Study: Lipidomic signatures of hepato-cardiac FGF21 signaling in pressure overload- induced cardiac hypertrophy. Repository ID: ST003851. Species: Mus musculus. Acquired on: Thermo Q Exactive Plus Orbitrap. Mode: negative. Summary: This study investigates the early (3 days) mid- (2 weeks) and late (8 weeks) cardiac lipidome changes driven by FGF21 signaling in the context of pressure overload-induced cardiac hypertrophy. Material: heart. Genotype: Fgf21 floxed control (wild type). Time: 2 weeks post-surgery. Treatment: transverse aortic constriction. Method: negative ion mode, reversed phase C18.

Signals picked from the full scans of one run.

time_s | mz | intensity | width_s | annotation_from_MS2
106 | 717.292 | 4.7e5 | 8 |
107 | 568.362 | 5.1e7 | 8 | LPC 18:0, C26H54NO7P [M+HCOO]-
107 | 508.341 | 8.4e5 | 7 | C25H51NO7P-
107 | 716.294 | 3.7e5 | 9 |
108 | 193.926 | 4.4e5 | 211 |
109 | 342.856 | 4.7e5 | 12 |
113 | 427.159 | 9.6e5 | 6 |
113 | 480.310 | 4.8e6 | 8 |
113 | 327.234 | 4.1e5 | 7 |
114 | 199.850 | 5.4e5 | 8 |
121 | 158.974 | 4.8e6 | 24 |
121 | 159.974 | 6.1e5 | 17 |
124 | 403.159 | 3.7e5 | 7 |
130 | 582.379 | 8.6e5 | 8 | LPC 19:0, C27H56NO7P [M+HCOO]-
132 | 464.315 | 6.7e5 | 9 |
134 | 379.159 | 6.1e5 | 6 |
153 | 199.850 | 7.1e5 | 49 |
153 | 465.305 | 9.9e5 | 8 |
158 | 596.394 | 1.3e6 | 9 | LPC 20:0, C28H58NO7P [M+HCOO]-
169 | 441.204 | 6.1e5 | 7 |
172 | 355.159 | 8.2e5 | 6 |
176 | 200.858 | 1.3e7 | 9 |
176 | 201.858 | 3.0e6 | 9 |
176 | 198.864 | 1.4e6 | 9 |
176 | 202.856 | 6.7e5 | 9 |
178 | 159.974 | 1.8e6 | 6 |
178 | 158.974 | 1.5e7 | 7 |
178 | 457.227 | 6.8e6 | 5 |
178 | 156.980 | 7.4e5 | 6 |
178 | 342.856 | 6.1e5 | 7 |
178 | 723.596 | 5.8e5 | 6 |
178 | 341.858 | 4.8e5 | 7 |
178 | 325.185 | 4.3e5 | 7 |
178 | 557.152 | 4.3e5 | 7 |
179 | 381.175 | 1.5e6 | 4 |
179 | 311.169 | 3.6e5 | 6 |
181 | 258.901 | 4.9e6 | 9 |
181 | 259.901 | 1.0e6 | 9 |
181 | 256.906 | 4.4e5 | 9 |
213 | 865.504 | 1.5e6 | 6 |
214 | 624.425 | 4.1e5 | 8 |
217 | 407.249 | 3.2e6 | 5 |
219 | 258.901 | 1.8e6 | 6 |
228 | 258.901 | 2.3e6 | 8 |
229 | 383.190 | 1.0e6 | 5 |
231 | 817.504 | 2.8e6 | 6 | PG 40:8, C46H75O10P [M-H]-
253 | 769.504 | 1.7e6 | 7 | PG 36:4, C42H75O10P [M-H]-
257 | 846.530 | 4.1e5 | 8 | PC 38:8, C46H76NO8P [M+HCOO]-
258 | 896.546 | 5.1e5 | 7 | PC 42:11, C50H78NO8P [M+HCOO]-
262 | 199.850 | 7.0e5 | 102 |
265 | 881.520 | 5.8e5 | 7 |
270 | 872.546 | 4.2e6 | 8 | PC 40:9, C48H78NO8P [M+HCOO]-
273 | 808.494 | 4.6e5 | 6 | C47H72NO8P [M-H]-
274 | 857.520 | 8.3e5 | 8 | PI 36:4, C45H79O13P [M-H]-
277 | 819.520 | 9.8e5 | 7 | PG 40:7, C46H77O10P [M-H]-
280 | 652.457 | 4.3e5 | 9 | LPC 24:0, C32H66NO7P [M+HCOO]-
285 | 922.562 | 3.8e6 | 8 | PC 44:12, C52H80NO8P [M+HCOO]-
285 | 784.494 | 7.7e6 | 8 | PE 40:9, C45H72NO8P [M-H]-
285 | 844.514 | 7.3e5 | 7 |
285 | 798.530 | 6.7e5 | 9 |
286 | 186.103 | 5.6e5 | 263 |
288 | 848.546 | 2.8e6 | 8 | PC 38:7, C46H78NO8P [M+HCOO]-
290 | 719.536 | 6.2e5 | 8 |
293 | 881.520 | 2.4e6 | 7 | PI 38:6, C47H79O13P [M-H]-
294 | 822.531 | 5.1e6 | 8 |
297 | 769.503 | 5.9e5 | 8 | PG 36:4, C42H75O10P [M-H]-
299 | 824.546 | 8.8e6 | 8 |
301 | 342.856 | 4.6e5 | 31 |
302 | 745.551 | 3.1e6 | 7 | SM 34:2;O2, C39H77N2O6P [M+HCOO]-
303 | 834.509 | 1.8e6 | 7 |
303 | 907.536 | 4.5e5 | 8 |
304 | 898.562 | 3.0e6 | 7 | PC 42:10, C50H80NO8P [M+HCOO]-
305 | 771.519 | 1.3e6 | 8 |
306 | 760.493 | 1.2e6 | 8 | PE 38:7, C43H72NO8P [M-H]-
306 | 810.509 | 5.7e5 | 7 | PE 42:10, C47H74NO8P [M-H]-
308 | 860.546 | 5.2e5 | 7 | PC 39:8, C47H78NO8P [M+HCOO]-
309 | 848.546 | 8.4e6 | 12 | PC 38:7, C46H78NO8P [M+HCOO]-
312 | 924.578 | 1.0e6 | 7 | PC 44:11, C52H82NO8P [M+HCOO]-
312 | 734.478 | 1.2e6 | 7 | C41H70NO8P [M-H]-
313 | 857.520 | 4.8e6 | 8 |
313 | 798.530 | 5.2e5 | 6 |
315 | 832.514 | 4.3e5 | 9 |
317 | 1023.491 | 4.7e5 | 17 |
318 | 793.503 | 7.4e5 | 7 | PG 38:6, C44H75O10P [M-H]-
319 | 736.493 | 5.7e5 | 8 |
319 | 828.519 | 3.8e5 | 8 |
321 | 874.561 | 1.0e8 | 8 |
321 | 768.498 | 1.2e6 | 7 |
321 | 814.540 | 7.3e5 | 8 | C47H78NO8P [M-H]-
323 | 760.493 | 8.1e6 | 8 | PE 38:7, C43H72NO8P [M-H]-
323 | 883.534 | 2.9e6 | 9 |
323 | 810.509 | 1.7e6 | 8 | PE 42:10, C47H74NO8P [M-H]-
323 | 790.503 | 3.6e5 | 8 |
326 | 833.519 | 2.2e6 | 8 | PI 34:2, C43H79O13P [M-H]-
327 | 774.530 | 1.8e6 | 9 | PC 32:2, C40H76NO8P [M+HCOO]-
330 | 848.546 | 1.8e6 | 9 | PC 38:7, C46H78NO8P [M+HCOO]-
331 | 836.525 | 5.0e5 | 7 |
333 | 733.551 | 1.8e6 | 7 | SM 33:1;O2, C38H77N2O6P [M+HCOO]-
335 | 200.858 | 8.0e5 | 13 |
335 | 859.535 | 3.4e6 | 9 |
336 | 836.546 | 7.1e6 | 7 | PC 37:6, C45H78NO8P [M+HCOO]-
339 | 820.514 | 3.5e6 | 10 |
340 | 935.438 | 1.0e6 | 14 |
340 | 769.503 | 5.2e5 | 9 | PG 36:4, C42H75O10P [M-H]-
343 | 786.509 | 9.1e7 | 9 | PE 40:8, C45H74NO8P [M-H]-
343 | 886.434 | 5.3e6 | 7 |
344 | 900.577 | 8.7e5 | 10 | PC 42:9, C50H82NO8P [M+HCOO]-
346 | 850.561 | 1.6e7 | 10 | PC 38:6, C46H80NO8P [M+HCOO]-
346 | 824.546 | 4.3e6 | 10 | PC 36:5, C44H78NO8P [M+HCOO]-
346 | 901.580 | 5.4e5 | 10 |
346 | 884.539 | 4.1e5 | 10 |
346 | 846.530 | 2.2e6 | 10 |
348 | 800.545 | 4.0e6 | 25 | PC 34:3, C42H78NO8P [M+HCOO]-
348 | 736.493 | 1.4e6 | 8 |
351 | 763.561 | 9.4e5 | 7 |
352 | 876.577 | 3.7e6 | 8 |
352 | 760.493 | 1.0e6 | 8 | C43H72NO8P [M-H]-
353 | 863.565 | 1.2e6 | 10 |
353 | 845.428 | 4.8e5 | 8 |
354 | 745.504 | 1.6e7 | 11 | PG 34:2, C40H75O10P [M-H]-
354 | 718.483 | 1.1e6 | 8 |
355 | 862.561 | 2.2e6 | 10 | PC 39:7, C47H80NO8P [M+HCOO]-
355 | 186.103 | 5.6e5 | 26 |
358 | 858.566 | 1.4e6 | 8 |
360 | 826.562 | 4.5e7 | 9 |
361 | 748.493 | 1.2e6 | 8 |
361 | 872.538 | 4.4e5 | 9 |
361 | 812.546 | 8.9e5 | 10 |
361 | 975.491 | 3.9e5 | 11 |
362 | 871.535 | 7.7e5 | 10 |
365 | 712.493 | 5.9e5 | 8 | PE 34:3, C39H72NO8P [M-H]-
368 | 744.499 | 8.2e5 | 9 |
369 | 812.525 | 2.6e6 | 9 | C47H76NO8P [M-H]-
370 | 762.509 | 1.1e7 | 9 |
371 | 736.493 | 1.7e6 | 8 | PE 36:5, C41H72NO8P [M-H]-
372 | 860.582 | 4.2e5 | 9 |
373 | 838.561 | 4.8e5 | 16 |
375 | 200.858 | 1.9e6 | 5 |
375 | 258.901 | 6.3e5 | 5 |
375 | 201.858 | 4.5e5 | 5 |
375 | 342.856 | 4.3e5 | 15 |
378 | 822.530 | 1.9e6 | 6 |
378 | 773.535 | 1.8e6 | 6 |
378 | 937.454 | 1.3e6 | 6 |
378 | 888.450 | 1.2e6 | 6 |
378 | 847.535 | 1.0e6 | 6 | PI 35:2, C44H81O13P [M-H]-
378 | 923.438 | 6.8e5 | 6 |
378 | 904.445 | 6.5e5 | 4 |
378 | 874.434 | 6.4e5 | 6 |
378 | 911.438 | 6.2e5 | 5 |
378 | 212.910 | 5.1e5 | 8 |
378 | 862.434 | 4.6e5 | 6 |
379 | 804.519 | 1.8e7 | 7 |
379 | 788.525 | 1.6e7 | 5 | PE 40:7, C45H76NO8P [M-H]-
379 | 158.974 | 1.3e7 | 7 |
379 | 774.509 | 8.7e6 | 5 | PE 39:7, C44H74NO8P [M-H]-
379 | 485.273 | 4.2e6 | 5 |
379 | 745.503 | 3.0e6 | 5 |
379 | 514.276 | 2.8e6 | 6 |
379 | 744.498 | 2.0e6 | 7 |
379 | 786.509 | 1.8e6 | 5 | PE 40:8, C45H74NO8P [M-H]-
379 | 159.974 | 1.5e6 | 7 |
379 | 733.503 | 1.4e6 | 5 | PG 33:1, C39H75O10P [M-H]-
379 | 802.540 | 9.0e5 | 7 | C46H77NO8P-
379 | 787.540 | 8.2e5 | 5 |
379 | 156.980 | 5.7e5 | 7 |
379 | 846.530 | 4.9e5 | 5 |
379 | 530.271 | 4.8e5 | 5 |
379 | 797.534 | 4.8e5 | 5 | PG 38:4, C44H79O10P [M-H]-
379 | 800.524 | 4.6e5 | 6 |
379 | 180.972 | 3.6e5 | 8 |
381 | 964.537 | 5.8e5 | 8 |
381 | 712.493 | 5.0e5 | 13 | PE 34:3, C39H72NO8P [M-H]-
381 | 694.482 | 5.0e5 | 10 |
381 | 747.567 | 1.3e7 | 10 |
385 | 850.561 | 2.8e8 | 9 | PC 38:6, C46H80NO8P [M+HCOO]-
385 | 790.540 | 2.0e6 | 9 |
386 | 791.528 | 5.3e5 | 4 |
386 | 840.533 | 4.7e5 | 10 |
387 | 738.509 | 1.4e7 | 7 |
387 | 909.550 | 6.2e6 | 7 |
389 | 770.514 | 3.9e7 | 8 |
390 | 870.439 | 5.6e5 | 8 |
393 | 830.535 | 1.5e6 | 12 |
393 | 750.529 | 1.9e6 | 10 | PC 30:0, C38H76NO8P [M+HCOO]-
394 | 919.443 | 4.3e5 | 9 |
394 | 814.561 | 7.3e5 | 16 | PC 35:3, C43H80NO8P [M+HCOO]-
396 | 186.103 | 4.6e5 | 24 |
397 | 876.577 | 2.7e7 | 10 | PC 40:7, C48H82NO8P [M+HCOO]-
400 | 158.974 | 3.6e6 | 29 |
400 | 744.498 | 7.3e5 | 9 |
401 | 773.582 | 2.0e6 | 9 | SM 36:2;O2, C41H81N2O6P [M+HCOO]-
406 | 834.530 | 4.4e7 | 11 | PS 40:6, C46H78NO10P [M-H]-
406 | 934.456 | 2.0e6 | 6 |
406 | 893.539 | 1.9e6 | 12 |
408 | 892.535 | 3.6e6 | 12 |
408 | 894.542 | 4.9e5 | 13 |
408 | 776.545 | 3.2e6 | 10 |
408 | 759.519 | 5.7e5 | 12 | PG 35:2, C41H77O10P [M-H]-
409 | 810.567 | 5.0e5 | 9 |
410 | 732.498 | 9.6e5 | 10 |
414 | 766.539 | 5.2e5 | 12 |
415 | 902.592 | 7.0e5 | 10 | PC 42:8, C50H84NO8P [M+HCOO]-
416 | 826.561 | 7.8e7 | 10 |
417 | 885.550 | 1.4e8 | 8 | PI 38:4, C47H83O13P [M-H]-
418 | 985.475 | 7.1e5 | 6 |
419 | 762.509 | 2.0e8 | 11 | PE 38:6, C43H74NO8P [M-H]-
420 | 821.535 | 1.4e6 | 9 |
422 | 862.434 | 6.2e6 | 9 |
422 | 911.566 | 3.4e6 | 8 | PI 40:5, C49H85O13P [M-H]-
422 | 911.438 | 4.5e5 | 17 |
422 | 860.439 | 3.8e5 | 5 |
424 | 746.514 | 1.5e6 | 8 |
424 | 758.514 | 5.9e5 | 10 |
425 | 852.576 | 2.8e7 | 10 | PC 38:5, C46H82NO8P [M+HCOO]-
425 | 818.535 | 6.2e5 | 16 |
425 | 158.974 | 3.3e6 | 19 |
425 | 720.498 | 2.0e6 | 8 | C41H72NO7P [M-H]-
425 | 721.502 | 1.5e6 | 10 |
427 | 749.582 | 2.0e6 | 8 | SM 34:0;O2, C39H81N2O6P [M+HCOO]-
428 | 864.577 | 1.3e6 | 8 |
429 | 888.450 | 4.8e6 | 10 |
430 | 772.529 | 6.1e5 | 10 | C45H76NO7P [M-H]-
430 | 792.536 | 6.6e5 | 9 |
431 | 847.444 | 1.7e6 | 8 |
432 | 788.525 | 1.7e8 | 10 | PE 40:7, C45H76NO8P [M-H]-
432 | 747.519 | 7.6e7 | 9 |
432 | 834.566 | 2.8e7 | 10 |
432 | 861.550 | 1.8e7 | 7 | PI 36:2, C45H83O13P [M-H]-
435 | 802.561 | 1.2e8 | 11 |
435 | 810.530 | 2.9e6 | 14 |
435 | 878.592 | 9.3e5 | 13 | PC 40:6, C48H84NO8P [M+HCOO]-
435 | 742.541 | 8.6e5 | 11 |
438 | 159.974 | 5.0e5 | 47 |
439 | 752.550 | 6.9e5 | 10 |
445 | 722.514 | 1.6e6 | 8 |
445 | 761.582 | 1.2e6 | 9 |
446 | 848.545 | 8.6e6 | 11 |
446 | 836.545 | 1.1e6 | 14 | C46H80NO10P [M-H]-
446 | 860.582 | 4.1e6 | 10 |
447 | 864.577 | 1.0e7 | 10 | PC 39:6, C47H82NO8P [M+HCOO]-
448 | 828.577 | 4.2e7 | 12 |
448 | 814.540 | 2.4e6 | 8 | PE 42:8, C47H78NO8P [M-H]-
450 | 797.535 | 8.6e5 | 12 |
450 | 738.509 | 3.1e7 | 9 |
450 | 838.434 | 1.4e6 | 7 |
451 | 887.438 | 4.0e5 | 10 |
454 | 764.544 | 1.5e6 | 8 |
455 | 890.593 | 4.0e5 | 11 | PC 41:7, C49H84NO8P [M+HCOO]-
457 | 786.530 | 1.4e6 | 18 | PS 36:2, C42H78NO10P [M-H]-
457 | 836.582 | 1.5e7 | 11 |
460 | 186.103 | 4.5e5 | 33 |
462 | 776.524 | 1.8e6 | 11 |
462 | 764.525 | 4.2e7 | 12 | PE 38:5, C43H76NO8P [M-H]-
462 | 864.450 | 2.2e6 | 11 |
462 | 913.454 | 7.4e5 | 10 |
465 | 865.453 | 1.3e6 | 11 |
465 | 878.593 | 9.6e5 | 12 | PC 40:6, C48H84NO8P [M+HCOO]-
465 | 767.533 | 9.0e5 | 12 |
467 | 862.597 | 2.1e6 | 11 |
468 | 852.577 | 6.8e6 | 12 | PC 38:5, C46H82NO8P [M+HCOO]-
469 | 887.566 | 6.0e6 | 9 |
469 | 815.436 | 5.5e5 | 10 |
470 | 158.974 | 4.0e6 | 77 |
470 | 790.561 | 9.0e5 | 20 |
471 | 810.566 | 4.8e6 | 11 |
471 | 790.540 | 2.8e6 | 11 | PE 40:6, C45H78NO8P [M-H]-
472 | 714.509 | 1.7e7 | 11 | PE 34:2, C39H74NO8P [M-H]-
472 | 814.434 | 1.0e6 | 10 |
473 | 1462.028 | 9.4e5 | 8 |
473 | 791.564 | 4.6e5 | 17 |
474 | 846.439 | 1.7e7 | 11 |
475 | 746.514 | 2.3e8 | 11 |
475 | 1494.033 | 4.0e6 | 8 |
475 | 844.444 | 8.4e5 | 11 |
476 | 895.443 | 5.2e5 | 16 |
479 | 845.447 | 3.7e5 | 12 |
481 | 159.974 | 4.7e5 | 23 |
482 | 824.546 | 2.1e6 | 13 |
482 | 924.472 | 3.9e5 | 12 |
482 | 848.581 | 3.8e5 | 15 |
483 | 899.567 | 1.2e6 | 10 | PI 39:4, C48H85O13P [M-H]-
483 | 776.524 | 2.3e7 | 9 | PE 39:6, C44H76NO8P [M-H]-
483 | 876.449 | 1.5e6 | 9 |
485 | 840.577 | 3.2e6 | 12 |
486 | 740.525 | 1.7e7 | 10 | PE 36:3, C41H76NO8P [M-H]-
488 | 840.450 | 1.2e6 | 10 |
488 | 875.463 | 4.7e5 | 10 |
490 | 772.530 | 1.1e8 | 10 | C45H75NO7P-
490 | 872.455 | 1.0e7 | 10 |
490 | 870.461 | 5.3e5 | 10 |
491 | 802.540 | 1.2e6 | 12 | PE 41:7, C46H78NO8P [M-H]-
492 | 200.858 | 1.0e6 | 19 |
492 | 866.593 | 6.8e5 | 12 | PC 39:5, C47H84NO8P [M+HCOO]-
493 | 159.974 | 5.9e5 | 23 |
494 | 836.546 | 7.9e5 | 16 | PS 40:5, C46H80NO10P [M-H]-
495 | 812.546 | 9.1e5 | 17 |
495 | 921.459 | 7.8e5 | 13 |
498 | 786.567 | 3.3e6 | 12 | C43H81NO9P-
498 | 812.583 | 1.7e6 | 16 |
500 | 748.530 | 7.0e6 | 10 |
501 | 761.535 | 1.1e6 | 14 | PG 35:1, C41H79O10P [M-H]-
502 | 764.525 | 7.7e6 | 19 | PE 38:5, C43H76NO8P [M-H]-
504 | 848.582 | 8.7e5 | 9 |
505 | 816.578 | 5.4e6 | 9 |
506 | 838.598 | 3.3e6 | 9 |
506 | 186.103 | 4.9e5 | 22 |
511 | 832.551 | 1.7e6 | 12 |
511 | 854.593 | 1.5e6 | 8 |
512 | 798.545 | 9.6e5 | 9 |
513 | 774.546 | 2.1e6 | 11 |
514 | 868.565 | 4.0e5 | 10 |
515 | 775.549 | 1.1e6 | 11 |
515 | 878.593 | 2.2e8 | 11 |
515 | 819.574 | 8.2e5 | 10 |
517 | 775.598 | 5.0e6 | 12 | SM 36:1;O2, C41H83N2O6P [M+HCOO]-
518 | 722.514 | 4.2e7 | 8 | C41H74NO7P [M-H]-
518 | 818.572 | 1.6e6 | 11 |
518 | 788.582 | 1.2e6 | 12 |
519 | 822.440 | 5.9e5 | 8 |
523 | 904.609 | 1.4e6 | 10 |
523 | 790.540 | 7.1e6 | 9 | PE 40:6, C45H78NO8P [M-H]-
523 | 752.524 | 4.3e6 | 8 |
523 | 848.455 | 9.2e5 | 10 |
525 | 748.530 | 3.1e7 | 10 | C43H76NO7P [M-H]-
526 | 778.562 | 4.2e7 | 12 |
526 | 766.540 | 1.0e6 | 10 |
528 | 781.570 | 8.3e5 | 12 |
529 | 760.530 | 2.6e6 | 11 | C44H76NO7P [M-H]-
529 | 897.458 | 3.9e5 | 13 |
530 | 814.598 | 5.7e5 | 11 |
531 | 186.103 | 4.4e5 | 28 |
538 | 159.974 | 4.4e5 | 11 |
541 | 774.546 | 5.7e6 | 11 | C45H78NO7P [M-H]-
541 | 159.974 | 4.4e5 | 4 |
541 | 801.615 | 5.5e6 | 11 | SM 38:2;O2, C43H85N2O6P [M+HCOO]-
542 | 804.577 | 8.7e7 | 16 |
542 | 698.514 | 1.2e7 | 9 |
542 | 808.588 | 3.8e5 | 15 |
542 | 798.440 | 3.6e5 | 9 |
544 | 805.580 | 4.2e7 | 16 |
545 | 744.557 | 6.5e5 | 15 |
546 | 818.571 | 5.7e5 | 11 | C47H82NO8P [M-H]-
546 | 159.974 | 4.6e5 | 9 |
548 | 728.524 | 1.3e6 | 12 | C40H76NO8P [M-H]-
548 | 582.511 | 3.4e6 | 8 |
549 | 750.545 | 1.6e6 | 12 | C43H77NO7P-
551 | 760.530 | 8.4e6 | 12 | C44H76NO7P [M-H]-
553 | 761.533 | 4.0e6 | 12 |
553 | 860.455 | 4.3e5 | 8 |
558 | 854.592 | 7.8e7 | 13 | PC 38:4, C46H84NO8P [M+HCOO]-
559 | 724.530 | 2.0e6 | 19 | C41H76NO7P [M-H]-
560 | 794.571 | 6.4e5 | 9 |
560 | 858.604 | 4.1e5 | 12 |
563 | 832.599 | 8.8e5 | 20 |
563 | 766.541 | 4.1e5 | 17 |
565 | 913.582 | 3.8e5 | 7 |
567 | 882.614 | 1.3e6 | 18 |
569 | 890.465 | 8.4e6 | 19 |
569 | 888.472 | 4.6e5 | 17 |
569 | 880.608 | 9.3e6 | 16 |
570 | 790.540 | 4.3e8 | 14 | C45H78NO8P [M-H]-
573 | 881.611 | 5.0e6 | 16 |
573 | 788.546 | 1.9e6 | 10 |
573 | 883.619 | 4.3e5 | 16 |
574 | 816.556 | 8.5e6 | 6 | PE 42:7, C47H80NO8P [M-H]-
575 | 200.858 | 4.2e5 | 6 |
576 | 775.551 | 3.5e6 | 12 | PG 36:1, C42H81O10P [M-H]-
576 | 608.527 | 9.9e5 | 7 |
576 | 700.530 | 4.1e5 | 5 |
576 | 893.612 | 3.6e5 | 10 |
577 | 690.509 | 9.8e5 | 7 | C37H73NO8P-
577 | 939.470 | 5.5e5 | 27 |
577 | 736.530 | 3.6e5 | 9 |
578 | 892.608 | 6.6e5 | 9 |
580 | 777.614 | 3.6e5 | 7 | SM 36:0;O2, C41H85N2O6P [M+HCOO]-
581 | 748.530 | 4.1e6 | 11 | C43H76NO7P [M-H]-
581 | 159.974 | 3.9e5 | 9 |
582 | 766.540 | 1.2e6 | 9 |
582 | 762.545 | 5.1e5 | 8 |
584 | 862.598 | 2.6e6 | 11 | C48H84NO7P [M+HCOO]-
586 | 830.593 | 7.5e7 | 13 | PC 36:2, C44H84NO8P [M+HCOO]-
587 | 770.572 | 5.1e5 | 12 |
587 | 724.530 | 8.8e5 | 13 |
589 | 778.541 | 4.4e5 | 11 |
589 | 717.528 | 2.1e6 | 15 |
589 | 979.523 | 4.4e5 | 18 |
590 | 857.612 | 9.8e5 | 15 |
592 | 716.525 | 4.8e6 | 15 | PE 34:1, C39H76NO8P [M-H]-
592 | 856.609 | 2.0e6 | 15 | PC 38:3, C46H86NO8P [M+HCOO]-
598 | 736.530 | 9.1e5 | 9 |
601 | 893.612 | 2.5e6 | 14 |
601 | 915.470 | 8.3e5 | 26 |
601 | 789.614 | 1.6e6 | 15 | SM 37:1;O2, C42H85N2O6P [M+HCOO]-
603 | 892.609 | 4.5e6 | 14 | PC 41:6, C49H86NO8P [M+HCOO]-
603 | 750.546 | 3.7e5 | 15 |
609 | 762.546 | 5.2e5 | 11 |
609 | 801.565 | 4.3e5 | 8 | PG 38:2, C44H83O10P [M-H]-
610 | 766.541 | 1.9e8 | 11 |
610 | 866.465 | 9.3e6 | 12 |
